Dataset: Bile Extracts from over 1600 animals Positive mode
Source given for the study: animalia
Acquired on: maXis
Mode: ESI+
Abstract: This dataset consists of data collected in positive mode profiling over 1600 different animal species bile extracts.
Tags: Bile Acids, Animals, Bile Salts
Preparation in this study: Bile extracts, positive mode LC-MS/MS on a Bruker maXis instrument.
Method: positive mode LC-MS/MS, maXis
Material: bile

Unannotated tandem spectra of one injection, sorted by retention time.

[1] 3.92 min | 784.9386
337.2530:18 338.2555:4 413.2639:8 462.2650:97 463.2702:32 464.2645:8 480.2772:38 481.2802:14 484.2527:4 498.2880:20 499.2962:6 502.2555:11 516.2989:10 520.2735:20 521.2820:5 538.2799:100 539.2825:26 540.2845:8

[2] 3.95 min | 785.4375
337.2511:18 338.2545:6 395.2543:5 413.2616:8 462.2666:89 463.2693:30 464.2616:10 480.2781:36 481.2826:10 498.2853:23 499.2901:8 502.2607:7 516.2963:6 520.2692:23 521.2672:8 538.2803:100 539.2851:33 540.2834:10

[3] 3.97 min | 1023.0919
337.2522:7 462.2652:86 463.2706:29 464.2677:8 480.2756:84 481.2799:24 482.2802:11 483.2770:2 498.2884:100 499.2905:30 500.2933:8 501.2914:2 516.2976:51 517.2999:17 518.2944:7 1013.5825:20 1014.5931:13 1015.5814:5

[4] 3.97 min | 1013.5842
126.0210:2 319.2415:2 337.2516:15 338.2544:5 420.2162:1 462.2657:100 463.2690:31 464.2655:9 465.2697:1 480.2753:35 481.2808:12 482.2748:4 498.2855:24 499.2911:7 500.2920:2 516.2975:7 517.2990:2 1013.5893:1

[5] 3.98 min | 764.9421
126.0230:2 208.0648:2 319.2415:2 337.2513:19 338.2575:4 462.2663:100 463.2687:29 464.2705:10 465.2655:2 480.2759:45 481.2801:15 482.2770:3 498.2876:28 499.2925:7 500.2572:1 500.2956:2 516.2968:7 517.3008:3

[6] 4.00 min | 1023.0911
337.2547:7 462.2676:97 463.2714:30 464.2633:8 480.2772:95 481.2803:29 482.2788:9 483.2780:2 498.2872:100 499.2935:30 500.2916:11 516.2970:50 517.3015:15 518.2932:5 1013.5802:20 1014.5843:12 1015.5905:6 1016.5950:3

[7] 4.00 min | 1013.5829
208.0592:1 227.1452:2 319.2379:3 337.2523:16 338.2574:4 462.2654:100 463.1615:1 463.2698:35 464.2708:8 480.2754:41 481.1942:1 481.2806:12 482.2756:4 498.2878:20 499.2918:6 500.2906:2 516.2995:7 517.3062:2

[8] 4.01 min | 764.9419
126.0251:2 208.0687:1 227.1422:2 319.2425:3 337.2528:21 338.2534:5 462.2667:100 463.2692:30 464.2703:10 465.2653:2 480.2768:42 481.2817:14 482.2765:4 498.2871:22 499.2899:7 500.2872:2 516.2975:8 517.3041:3

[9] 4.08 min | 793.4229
319.2466:7 337.2501:17 338.2528:6 462.1660:4 462.2662:100 463.2726:25 464.2667:8 480.2787:28 481.2720:11 498.2862:17 499.2972:6 500.2184:14 518.2201:6 520.2555:5 538.2818:25 539.2685:5 554.2476:8 560.2629:5

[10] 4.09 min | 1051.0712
462.2658:80 463.2722:23 480.2741:56 481.2817:22 498.2849:60 499.2935:19 500.2794:10 516.2975:43 517.3049:16 520.2673:9 533.3279:7 538.2802:100 539.2858:26 540.2819:8 1031.5853:21 1032.5184:6 1032.6052:15 1033.5953:8

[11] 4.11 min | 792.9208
337.2523:21 338.2556:6 462.2667:100 463.2685:29 464.2624:8 480.2800:39 481.2840:14 498.2874:23 499.2578:4 499.2851:6 500.2114:9 516.2968:9 518.2314:5 520.2670:6 538.2789:23 539.2812:5 554.2504:5 560.2711:5

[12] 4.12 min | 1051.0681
462.2669:92 463.2702:45 464.2702:29 480.2777:100 481.2794:41 482.2835:25 494.2935:50 495.2977:37 498.2862:100 499.2896:45 500.2893:24 512.3038:28 513.3027:21 516.2985:52 517.3029:23 530.3170:25 531.3200:19 538.2797:34

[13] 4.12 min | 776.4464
337.2521:19 338.2551:5 462.2660:100 463.2697:35 464.2769:35 465.2830:9 480.2765:44 481.2836:14 482.2824:7 494.2927:42 495.2946:16 496.2954:6 498.2894:23 499.2904:7 512.3042:7 516.2963:7 520.2700:7 538.2872:9

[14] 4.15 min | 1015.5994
337.2525:14 338.2529:4 462.2656:100 463.2691:27 464.2805:79 465.2848:26 466.2831:7 480.2756:42 481.2785:12 482.2888:14 483.2927:5 494.2937:16 495.2959:6 498.2885:25 499.2914:7 500.2932:4 516.2963:8 522.2881:8

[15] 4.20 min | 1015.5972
337.2520:15 339.2662:4 462.2661:100 463.2685:31 464.2797:68 465.2848:22 466.2821:7 480.2762:41 481.2794:11 482.2916:14 486.2627:4 498.2883:24 499.2916:7 500.2902:5 504.2758:5 516.2975:8 522.2881:13 523.2906:6

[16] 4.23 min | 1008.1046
462.2668:18 463.2699:6 464.2811:100 465.2843:34 466.2859:17 467.2838:8 480.2773:17 481.2789:6 482.2921:47 483.2956:14 484.2934:8 498.2888:19 500.3024:19 516.2979:11 522.2854:49 523.2876:13 999.6028:11 1000.6104:7

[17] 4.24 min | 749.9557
126.0232:1 201.1644:2 208.0645:2 215.1808:2 339.2687:4 340.2696:1 464.2811:100 465.2850:31 466.2805:8 467.2818:2 482.2923:12 483.2957:4 484.2947:1 500.3024:2

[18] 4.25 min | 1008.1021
462.2659:17 464.2818:100 465.2857:36 466.2821:15 467.2864:8 480.2772:16 481.2833:5 482.2915:44 483.2940:14 484.2946:5 498.2897:18 499.2906:5 500.3003:17 504.2748:5 516.3007:10 522.2855:54 523.2885:15 999.6031:10

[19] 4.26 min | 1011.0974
462.2660:26 463.2711:6 464.2806:100 465.2834:34 466.2822:9 480.2767:23 482.2910:44 483.2967:15 498.2867:22 500.3003:16 501.3076:6 504.2742:7 516.2970:14 522.2851:59 523.2894:18 524.2874:6 999.6042:8 1000.6138:6

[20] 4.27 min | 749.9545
126.0225:1 201.1635:2 208.0648:2 215.1806:1 339.2675:4 340.2717:1 464.2810:100 465.2846:30 466.2833:9 467.2838:2 482.2919:10 483.2955:4 484.2964:1 500.3080:2

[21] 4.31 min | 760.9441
148.0061:3 339.2663:4 462.2658:14 463.2717:4 464.2817:100 465.2840:33 466.2833:9 480.2777:4 482.2920:13 483.2915:4 486.2644:23 487.2686:6 500.2995:3 504.2758:23 505.2769:8 522.2843:52 523.2891:16 524.2800:5

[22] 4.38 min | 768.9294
201.1688:4 208.0614:4 339.2683:7 462.2665:4 464.2801:100 465.2852:34 466.2810:10 482.2946:8 486.2701:9 487.2614:3 488.2818:3 502.2265:9 504.2738:7 506.2768:3 520.2386:3 522.2861:16 523.2706:4 538.2682:4

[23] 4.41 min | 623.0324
289.9463:6 290.9285:5 331.9526:12 333.9504:5 351.9566:7 373.9626:5 393.9688:21 413.9778:17 415.9722:14 455.9868:19 457.9847:6 475.9944:25 477.9893:37 478.9822:5 540.0046:100 541.0081:13 558.0181:33 623.0317:97

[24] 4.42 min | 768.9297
126.0253:3 201.1587:3 208.0674:3 339.2673:6 462.2625:3 464.2817:100 465.2814:25 466.2806:8 482.2899:7 486.2602:5 487.2791:3 488.2717:3 502.2321:7 504.2802:6 505.2867:3 522.2828:14 523.2950:3 538.2765:4

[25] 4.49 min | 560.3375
126.0220:13 147.1181:10 175.1499:15 177.1321:10 189.1577:13 201.1664:30 203.1427:8 208.0634:26 215.1823:27 288.1247:10 302.1431:16 321.2516:13 339.2675:36 340.2670:9 342.1718:8 464.2841:100 465.2809:31 466.2776:7

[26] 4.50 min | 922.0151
175.1550:2 184.0808:2 194.0930:2 208.0589:3 255.2211:3 300.1257:2 320.1175:2 353.2480:13 371.2521:6 372.2547:4 389.2690:8 462.0988:2 464.2803:45 465.2733:10 466.2932:4 482.2995:4 677.9818:2 922.0209:100

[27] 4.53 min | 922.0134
138.0586:4 162.0223:7 179.1518:3 185.1298:3 199.0621:3 288.1026:3 340.2824:3 353.2111:3 353.2497:14 382.2043:2 423.1710:3 464.2832:22 465.2441:4 465.2851:9 466.2846:4 482.3051:4 677.9846:4 922.0135:100

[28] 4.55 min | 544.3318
138.0219:20 170.0495:100 171.0499:9 177.1346:8 184.0724:12 201.1627:17 213.1602:7 215.1821:16 229.1579:10 252.0814:8 253.1908:8 321.2618:10 339.2650:19 386.1983:8 476.2896:9 490.3025:7 508.3136:27 509.2973:8

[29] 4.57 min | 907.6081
209.1343:2 319.2445:4 337.2528:21 338.2521:5 354.2787:100 355.2802:24 356.2833:2 372.2901:52 373.2920:15 390.2989:14 391.3087:4 408.3097:20 409.3160:7 464.2802:43 465.2856:15 466.2790:5 482.2869:4 483.3011:2

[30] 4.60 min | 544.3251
138.0229:24 170.0497:100 171.0521:7 172.0553:6 175.1480:8 201.1650:20 213.1675:6 215.1793:13 227.1784:6 229.1641:5 243.1763:5 252.0859:6 257.1906:5 321.2599:14 339.2656:16 490.3021:9 508.3054:34 509.3150:8

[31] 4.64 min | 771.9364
339.2640:6 462.2673:5 464.2816:100 465.2860:34 466.2860:11 467.2953:4 482.2900:7 486.2642:23 487.2660:8 502.2311:9 504.2754:29 505.2722:8 520.2457:6 522.2861:71 523.2897:19 524.2982:6 538.2789:6 544.2712:6

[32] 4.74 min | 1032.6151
339.2667:2 399.3243:9 400.3286:3 417.3357:13 418.3376:4 462.2657:2 464.2817:100 465.2846:32 466.2847:9 467.2887:2 479.2829:3 482.2922:21 483.2931:6 484.2953:2 497.2939:4 498.2870:1 500.3022:11 501.3084:3

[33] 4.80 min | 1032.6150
339.2673:2 381.3108:2 399.3257:9 400.3280:2 417.3372:7 418.3396:3 464.2820:100 465.2846:29 466.2823:8 479.2838:7 480.2838:3 482.2910:20 483.2984:7 484.2894:2 497.2921:6 498.2912:3 500.3026:7 501.3015:2

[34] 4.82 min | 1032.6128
381.3103:2 399.3246:6 400.3289:2 417.3365:6 418.3359:2 462.2655:2 464.1409:2 464.2804:100 465.2850:29 466.2812:8 467.2775:2 479.2815:7 480.2797:2 482.2907:19 483.2919:5 497.2936:7 498.2882:2 500.2999:6

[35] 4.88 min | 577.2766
142.9408:25 145.1040:4 148.0071:9 173.1315:4 213.1672:3 379.3062:3 381.3103:3 399.2872:3 457.3226:6 457.3549:3 504.3099:4 526.2874:5 538.2483:14 539.2548:6 544.3018:3 556.2575:7 575.2617:7 577.2777:100

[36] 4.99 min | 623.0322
289.9370:7 331.9575:11 333.9488:5 351.9618:6 353.9584:6 393.9698:22 395.9677:5 413.9761:15 415.9673:15 445.3266:8 455.9866:19 457.9837:7 475.9945:29 477.9888:36 540.0060:100 541.0087:12 558.0167:30 623.0316:89

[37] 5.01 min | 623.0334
287.9487:5 289.9422:5 291.9364:5 331.9527:11 351.9585:11 373.9659:6 393.9715:22 395.9752:6 413.9774:14 415.9703:14 455.9854:18 457.9815:6 475.9933:18 477.9874:36 540.0067:100 541.0124:14 558.0189:37 623.0316:90

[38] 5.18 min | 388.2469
119.0891:6 121.1061:6 144.0930:5 162.1140:6 173.1385:10 187.1546:6 219.1751:6 221.1347:8 227.1473:100 228.1495:13 229.1458:10 245.1507:8 254.2031:7 327.0800:8 329.1785:27 330.1729:6 355.2664:5 386.2800:6

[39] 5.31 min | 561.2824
95.0885:2 142.8830:2 142.9395:37 143.0884:2 144.9350:2 148.0024:4 160.9487:2 201.1681:2 215.1796:2 245.0459:2 441.3245:2 464.2944:2 522.2504:2 526.2960:4 528.3104:2 559.2557:2 559.3026:2 561.2810:100

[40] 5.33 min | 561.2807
109.0994:1 142.9391:31 144.9393:1 148.0034:3 159.1142:1 160.9439:1 223.1378:2 245.0478:2 383.2903:2 441.3237:1 523.2371:1 526.2896:3 527.2932:2 528.3003:1 558.2626:1 559.2784:1 559.3154:2 561.2806:100

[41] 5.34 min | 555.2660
159.1223:3 187.1481:4 227.1396:3 379.3023:3 439.3291:3 457.3053:4 457.3383:3 475.3046:7 475.3398:6 476.3318:4 519.2343:10 520.2439:6 521.2411:6 537.1842:3 537.2549:23 538.2551:7 539.2384:3 555.2652:100

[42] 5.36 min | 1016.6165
383.3270:6 401.3327:9 402.3382:3 441.3335:7 459.3394:3 462.2712:4 463.2791:7 464.1732:4 464.2825:100 465.2880:38 466.2914:7 481.2955:14 482.2900:24 483.2961:10 484.3095:3 497.2807:4 500.2997:3 561.2885:4

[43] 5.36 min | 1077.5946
383.3317:7 384.3305:5 441.2960:6 441.3349:11 442.3361:5 459.3289:9 463.2962:7 481.3040:14 539.2964:7 543.2662:7 544.2739:6 555.2657:6 560.2640:10 561.2838:100 562.2924:30 563.2615:6 563.2902:9 979.6329:7

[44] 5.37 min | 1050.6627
365.3174:12 383.3311:49 401.3395:44 402.3417:13 436.3713:37 437.3811:13 441.3324:66 454.3851:27 455.3904:14 459.3431:63 463.2844:37 464.2906:16 481.2970:100 482.2999:21 517.3191:12 534.3418:24 538.2664:12 539.2987:36

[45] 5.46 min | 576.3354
135.1172:4 141.0180:5 142.9391:7 145.0995:5 148.0047:100 149.0020:4 173.9843:36 244.0537:6 383.3315:5 407.3247:5 540.3119:94 541.2553:6 541.3130:39 542.3168:7 543.3171:4 556.2590:6 558.3165:15 573.2746:5

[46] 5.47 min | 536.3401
135.1169:9 159.1157:9 187.1508:7 201.1664:11 227.1796:8 255.2099:10 257.2286:9 365.3141:11 366.3276:8 383.3289:38 384.3324:18 401.3369:9 423.3233:7 441.3337:100 442.3294:12 459.3443:44 463.2804:8 518.3272:7

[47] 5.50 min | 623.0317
217.0316:11 289.9449:8 331.9545:14 351.9580:6 393.9699:26 413.9749:13 415.9707:16 444.3559:6 455.9839:18 457.9876:7 475.9974:21 477.9865:41 478.9864:6 540.0040:100 541.0097:13 558.0160:34 559.0181:6 623.0312:97

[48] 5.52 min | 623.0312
125.9932:5 217.0327:6 289.9464:7 291.9435:5 331.9523:11 351.9624:9 373.9601:5 393.9703:20 413.9779:17 415.9738:16 455.9866:22 457.9839:6 475.9914:25 477.9887:39 540.0063:100 541.0073:13 558.0165:34 623.0314:80

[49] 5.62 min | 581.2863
186.0885:7 188.1083:41 203.1196:100 204.1230:14 216.1355:19 332.1664:7 347.1738:11 348.1668:6 349.1890:81 350.1861:18 351.1954:6 388.2234:8 389.2274:15 390.1906:6 390.2314:11 405.2523:60 406.2569:28 581.2866:28

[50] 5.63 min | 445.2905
111.0745:5 130.0546:5 133.1059:5 165.0978:13 185.1136:5 185.1518:4 219.2113:9 253.1913:5 279.2095:4 297.2499:5 399.2103:7 442.3561:5 443.2860:5 445.2888:100

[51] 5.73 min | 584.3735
104.1083:95 105.1106:8 107.0881:5 124.9935:4 142.9434:5 181.0341:6 184.0116:3 184.0729:100 185.0771:5 188.1018:3 198.0939:3 380.2152:3 409.1915:3 540.2335:3 546.2679:3 558.0139:3 581.2711:4 584.3714:32

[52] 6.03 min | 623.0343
289.9383:9 291.9443:6 329.9587:6 331.9546:14 351.9638:12 393.9699:24 395.9698:7 413.9784:16 415.9698:17 455.9902:19 457.9878:9 475.9944:19 477.9911:46 540.0068:100 541.0084:8 558.0153:34 559.0198:6 623.0301:89

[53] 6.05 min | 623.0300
165.0927:6 287.9411:6 289.9418:8 331.9559:13 351.9552:8 393.9662:23 413.9752:15 415.9700:13 455.9857:20 457.9862:6 475.9966:25 477.9274:7 477.9882:39 540.0025:89 541.0014:10 558.0184:26 559.0189:6 623.0351:100

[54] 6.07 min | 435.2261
205.1201:5 266.2788:7 317.1637:6 331.1739:10 346.1985:12 347.2069:5 359.1805:9 360.1872:6 361.1876:6 361.2306:15 374.1986:100 375.2008:30 376.2076:5 377.1823:5 389.2179:30 390.2126:7 417.2154:16 418.2088:7

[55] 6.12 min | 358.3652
98.0482:3 105.0384:3 106.0869:6 139.1101:2 308.8875:3 340.3444:13 341.3512:4 358.3683:100

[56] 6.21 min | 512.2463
104.1028:16 114.0618:6 165.0918:8 166.0853:6 184.0057:49 184.0739:100 185.0721:11 205.1237:8 262.2495:7 303.2947:6 327.2823:13 337.2474:15 351.2338:8 456.2155:10 462.2693:7 510.2137:7 510.3598:10 512.2402:15

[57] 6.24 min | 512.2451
95.0869:3 109.1015:4 125.0006:3 126.0228:3 184.0043:100 184.0735:18 185.0072:3 185.0745:5 185.1293:3 187.1031:3 199.1543:5 202.0177:5 213.1083:3 227.1444:4 227.1793:4 351.2231:18 462.2649:3 512.2410:14

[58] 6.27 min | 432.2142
134.9980:7 148.0042:7 165.0893:7 166.0971:6 227.1788:5 254.1256:6 275.1710:5 317.9919:5 370.1893:5 375.2529:5 398.3396:6 407.2539:5 432.2145:100

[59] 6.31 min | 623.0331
165.0914:37 205.1215:7 269.9308:6 289.9429:7 331.9549:15 351.9614:10 393.9681:21 413.9699:15 415.9680:12 427.3584:12 455.9877:20 457.9873:8 475.9943:21 477.9856:37 540.0055:100 541.0015:12 558.0221:29 623.0324:80

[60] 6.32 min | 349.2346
109.1108:17 121.1051:17 126.0646:32 129.0715:18 139.0760:100 147.0781:17 184.0699:43 247.9350:17 253.0264:19 264.2675:30 280.2991:58 299.2052:16 308.2634:16 322.3156:46

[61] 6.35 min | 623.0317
165.0896:18 289.9392:9 290.9318:6 329.9580:5 331.9573:9 351.9661:11 353.9544:6 393.9707:21 413.9803:15 415.9729:12 455.9890:17 457.9850:6 475.9915:22 477.9919:41 540.0066:98 541.0072:13 558.0185:47 623.0314:100

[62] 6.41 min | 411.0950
130.0469:18 131.0835:4 147.1140:3 187.1484:5 190.9722:3 200.1452:3 207.0336:5 225.0370:7 225.0614:8 226.0494:10 227.0394:13 228.0396:7 255.2129:4 299.0692:5 300.0453:4 301.0591:5 303.0552:4 411.0960:100

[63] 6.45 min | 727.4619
126.0216:1 146.9834:2 184.0737:5 217.0296:5 408.2130:1 451.3317:2 469.3550:4 470.3647:2 483.1302:1 487.2692:1 538.2519:2 542.4731:5 543.4885:2 645.4102:1 666.4730:3 667.4778:2 725.5681:1 727.4591:100

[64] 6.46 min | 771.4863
111.1194:4 163.1080:4 165.0896:3 184.0707:46 211.1202:3 274.1111:3 325.1867:5 381.1985:3 393.1225:4 408.2083:12 409.2087:7 443.3531:3 467.2578:3 467.3225:3 471.3478:4 665.3815:3 768.5992:4 771.4833:100

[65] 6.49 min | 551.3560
104.1071:8 125.0002:2 171.0611:3 184.0739:49 185.0709:4 189.9895:2 194.9953:1 199.0948:2 207.9983:3 258.1049:1 271.1477:1 341.3054:6 342.3087:3 367.3224:2 443.2513:2 461.2669:7 462.2743:2 551.3539:100

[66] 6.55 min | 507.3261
104.1089:9 111.0396:3 124.9999:3 143.0145:2 153.0975:2 155.0639:3 165.0901:2 171.0619:5 171.1122:3 184.0486:4 184.0700:12 200.1070:3 214.1717:2 245.0583:3 304.2578:2 367.3146:5 369.3375:3 507.3286:100

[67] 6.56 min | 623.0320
165.0947:9 239.0134:9 287.9444:9 289.9373:8 331.9543:12 351.9572:14 353.9518:8 393.9691:24 413.9780:22 415.9700:16 455.9870:17 475.9926:26 477.9891:47 478.9753:8 540.0065:100 541.0081:19 558.0161:29 623.0325:92

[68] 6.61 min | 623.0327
204.9749:7 283.0168:8 289.9422:6 331.9517:14 341.3085:9 351.9553:8 373.9633:7 393.9684:26 413.9764:17 415.9769:14 455.9919:24 475.9915:30 477.9360:9 477.9913:39 540.0082:100 541.0139:7 558.0156:37 623.0317:100

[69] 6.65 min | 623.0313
265.0093:13 269.9398:13 283.0181:25 331.9508:17 341.3037:18 351.9537:10 393.9677:31 413.9762:14 415.9798:13 443.2542:15 455.9916:23 461.2536:10 475.9929:24 477.9910:43 540.0067:96 541.0088:16 558.0184:34 623.0359:100

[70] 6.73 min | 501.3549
135.1149:6 177.1193:4 189.1674:6 201.1616:10 208.0611:4 215.1878:10 243.2174:4 257.1926:4 297.2668:5 321.2488:7 339.2696:8 434.1786:5 434.2295:11 435.2370:6 464.2896:10 465.2792:5 466.2900:4 501.3553:100

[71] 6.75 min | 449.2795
174.0921:44 188.1051:27 202.1239:100 204.1340:20 216.1353:48 217.1307:59 232.1199:29 232.1344:33 247.1377:33 365.1833:18 375.2076:36 391.2005:51 392.2115:27 393.2151:56 431.2715:35 432.2521:26 433.2477:18 449.2792:62

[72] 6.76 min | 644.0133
165.0952:6 177.1143:6 199.0186:12 217.0307:13 226.9455:7 286.9889:16 313.1199:6 314.2722:6 315.1861:8 425.2723:7 465.2219:9 465.3527:13 469.3658:100 470.3637:29 471.3660:5 641.1269:6 641.3784:7 644.0200:10

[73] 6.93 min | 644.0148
165.0914:12 184.0647:11 199.0261:9 217.0268:7 285.1740:6 289.2125:9 323.1870:16 341.1820:7 347.2009:20 357.2225:6 377.2763:6 467.2910:16 467.3444:100 468.2265:7 468.3311:25 469.3622:25 470.3619:6 471.3832:21

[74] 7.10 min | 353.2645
95.0705:5 123.1182:7 131.0128:5 147.0857:6 149.0221:6 161.0990:5 179.1107:5 184.0734:17 203.0472:5 224.0481:7 239.2381:5 264.2560:15 313.1909:5 314.2011:7 331.2141:22 333.2175:6 353.2649:100
